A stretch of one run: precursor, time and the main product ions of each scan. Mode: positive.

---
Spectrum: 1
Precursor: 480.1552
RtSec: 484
mz: [149.0441,207.0324,223.0619,265.0193,266.9968,281.0510,297.0827,341.0207,355.0677,371.1014]
y: [124,470,535,125,131,1000,240,77,287,128]

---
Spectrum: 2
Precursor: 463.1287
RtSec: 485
mz: [73.0489,149.0458,207.0320,223.0629,265.0209,266.9990,281.0509,297.0801,341.0139,355.0708]
y: [53,67,614,477,139,163,1000,103,57,149]

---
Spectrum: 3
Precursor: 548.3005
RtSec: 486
mz: [91.0532,119.0845,133.0633,135.0775,263.1238,263.1616,397.1958,531.2682,531.3008,531.3841]
y: [109,1000,198,73,127,89,125,415,136,72]

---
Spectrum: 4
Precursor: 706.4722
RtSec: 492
mz: [254.2454,276.2375,353.1920,355.2802,453.2911,453.3336,671.4137,688.4250,689.3315,706.4796]
y: [92,313,109,273,631,185,112,114,152,1000]

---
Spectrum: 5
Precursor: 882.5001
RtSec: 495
mz: [229.1452,355.1737,469.2412,477.2341,515.2416,521.2493,531.2450,591.2596,609.2552,882.4995]
y: [190,112,422,116,142,106,169,146,114,1000]

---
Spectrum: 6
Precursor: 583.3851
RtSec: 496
mz: [95.0873,119.0869,157.0989,219.1745,254.2498,263.2349,302.2452,303.2494,304.2554,565.4105]
y: [72,79,53,1000,77,67,194,565,402,122]

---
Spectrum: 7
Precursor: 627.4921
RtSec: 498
mz: [133.1021,163.0678,295.2194,302.2354,348.2385,348.2827,374.3123,539.2452,540.2674,592.4592]
y: [42,35,62,393,1000,617,35,63,105,88]

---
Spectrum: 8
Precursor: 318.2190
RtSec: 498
mz: [55.0580,67.0575,95.0880,109.9934,316.1823]
y: [417,307,366,786,1000]

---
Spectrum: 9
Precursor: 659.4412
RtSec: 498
mz: [221.1745,330.1544,334.1864,334.2004,335.1823,362.1888,380.1895,380.2753]
y: [129,315,1000,291,159,495,506,56]

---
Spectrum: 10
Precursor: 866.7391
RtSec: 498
mz: [263.1631,263.2405,334.1813,337.1875,447.8495,448.3559,587.4732,587.9652,615.4528,727.1005]
y: [394,443,499,1000,672,385,989,331,603,327]

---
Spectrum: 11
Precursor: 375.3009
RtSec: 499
mz: [69.0724,80.0525,157.0944,165.0661,221.1337,223.1531,235.1460,249.1594,251.1832,375.3046]
y: [195,259,164,133,216,186,201,295,153,1000]

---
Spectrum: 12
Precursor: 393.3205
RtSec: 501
mz: [69.0713,114.0911,142.0774,209.1321,234.1421,235.1438,249.1618,250.1702,251.1762,375.3008]
y: [429,1000,353,474,358,528,789,593,543,939]

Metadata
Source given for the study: unidentified soil organisms
MS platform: TripleTOF 5600
Sample: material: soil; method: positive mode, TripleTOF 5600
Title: Nitrogen deposition soil samples
MassIVE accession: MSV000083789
